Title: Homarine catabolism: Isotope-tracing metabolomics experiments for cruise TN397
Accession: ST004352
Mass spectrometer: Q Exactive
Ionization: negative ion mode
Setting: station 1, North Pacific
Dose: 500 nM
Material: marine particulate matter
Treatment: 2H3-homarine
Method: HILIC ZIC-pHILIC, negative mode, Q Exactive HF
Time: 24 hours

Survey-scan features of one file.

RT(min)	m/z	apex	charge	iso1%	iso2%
24.23	216.089	4.1e4	-	-	-
24.23	198.078	4.1e4	-	-	-
24.25	163.062	3.6e5	-	-	-
24.25	116.024	1.7e5	-	-	-
24.25	155.045	1.6e5	-	-	-
24.25	167.057	9.1e4	-	-	-
24.25	232.084	6.0e4	-	-	-
24.26	102.988	9.4e4	-	-	-
24.26	146.071	8.1e4	-	-	-
24.26	126.066	4.7e4	-	-	-
24.26	117.055	4.1e4	-	-	-
24.28	115.075	3.7e5	-	-	-
24.28	166.061	2.7e5	-	-	-
24.28	122.024	1.2e5	-	-	-
24.30	127.039	5.0e4	-	-	-
24.30	218.068	4.9e4	-	-	-
24.30	192.041	4.5e4	-	-	-
24.30	99.044	4.4e4	-	-	-
24.31	128.009	5.2e4	-	-	-
24.33	94.992	3.1e5	-	-	-
24.33	139.014	1.3e5	-	-	-
24.33	134.960	1.1e5	-	-	-
24.33	61.036	1.0e5	-	-	-
24.33	103.014	6.7e4	-	-	-
24.33	142.061	5.8e4	-	-	-
24.33	115.003	4.1e4	-	-	-
24.33	114.030	4.0e4	-	-	-
24.34	111.055	4.0e5	-	-	-
24.34	85.040	1.5e5	-	-	-
24.34	141.066	7.0e4	-	-	-
24.34	123.008	6.7e4	-	-	-
24.34	142.025	6.1e4	-	-	-
24.36	94.029	3.0e5	-	-	-
24.36	107.043	1.9e5	-	-	-
24.36	202.073	8.5e4	-	-	-
24.36	222.930	7.7e4	-	-	-
24.36	95.060	5.8e4	-	-	-
24.36	82.016	4.8e4	-	-	-
24.36	109.023	4.7e4	-	-	-
24.36	138.913	3.7e4	-	-	-
24.37	149.046	2.3e5	-	-	-
24.37	151.050	1.9e5	-	-	-
24.37	217.073	6.5e4	-	-	-
24.37	122.043	4.5e4	-	-	-
24.39	193.073	1.4e5	-	-	-
24.39	124.014	9.8e4	-	-	-
24.39	194.057	8.1e4	-	-	-
24.39	84.021	4.7e4	-	-	-
24.40	141.030	2.5e5	-	-	-
24.40	154.061	1.7e5	-	-	-
24.40	61.002	1.6e5	-	-	-
24.40	179.057	1.6e5	-	-	-
24.40	187.062	1.5e5	-	-	-
24.40	173.046	1.2e5	-	-	-
24.40	134.071	7.8e4	-	-	-
24.40	124.039	6.9e4	-	-	-
24.40	96.027	6.5e4	-	-	-
24.40	189.041	5.4e4	-	-	-
24.40	169.061	4.6e4	-	-	-
24.40	207.052	4.6e4	-	-	-
24.42	100.003	3.3e5	-	-	-
24.42	110.043	2.3e5	-	-	-
24.42	115.014	1.8e5	-	-	-
24.42	178.061	1.8e5	-	-	-
24.42	85.028	1.3e5	-	-	-
24.42	147.030	9.7e4	-	-	-
24.42	83.032	7.2e4	-	-	-
24.42	109.014	6.2e4	-	-	-
24.42	192.077	5.5e4	-	-	-
24.43	92.013	6.8e4	-	-	-
24.43	135.944	6.8e4	-	-	-
24.43	91.031	5.5e4	-	-	-
24.43	111.008	5.4e4	-	-	-
24.43	165.077	5.2e4	-	-	-
24.43	107.037	5.1e4	-	-	-
24.43	190.918	4.8e4	-	-	-
24.43	120.971	4.4e4	-	-	-
24.45	216.089	6.3e4	-	-	-
24.45	77.013	5.5e4	-	-	-
24.45	112.022	4.9e4	-	-	-
24.45	114.038	4.6e4	-	-	-
24.46	112.039	1.9e5	-	-	-
24.46	96.056	1.2e5	-	-	-
24.48	133.040	2.0e5	-	-	-
24.48	127.014	1.2e5	-	-	-
24.48	113.023	7.3e4	-	-	-
24.48	119.035	6.7e4	-	-	-
24.48	181.072	6.5e4	-	-	-
24.48	117.020	6.1e4	-	-	-
24.50	98.035	2.5e5	-	-	-
24.50	150.959	8.9e4	-	-	-
24.50	94.040	7.4e4	-	-	-
24.50	126.038	6.5e4	-	-	-
24.50	219.088	5.5e4	-	-	-
24.50	111.044	4.0e4	-	-	-
24.51	180.077	8.2e4	-	-	-
24.51	115.029	4.6e4	-	-	-
24.51	117.003	3.9e4	-	-	-
24.51	139.062	3.9e4	-	-	-
24.53	84.019	2.9e5	-	-	-
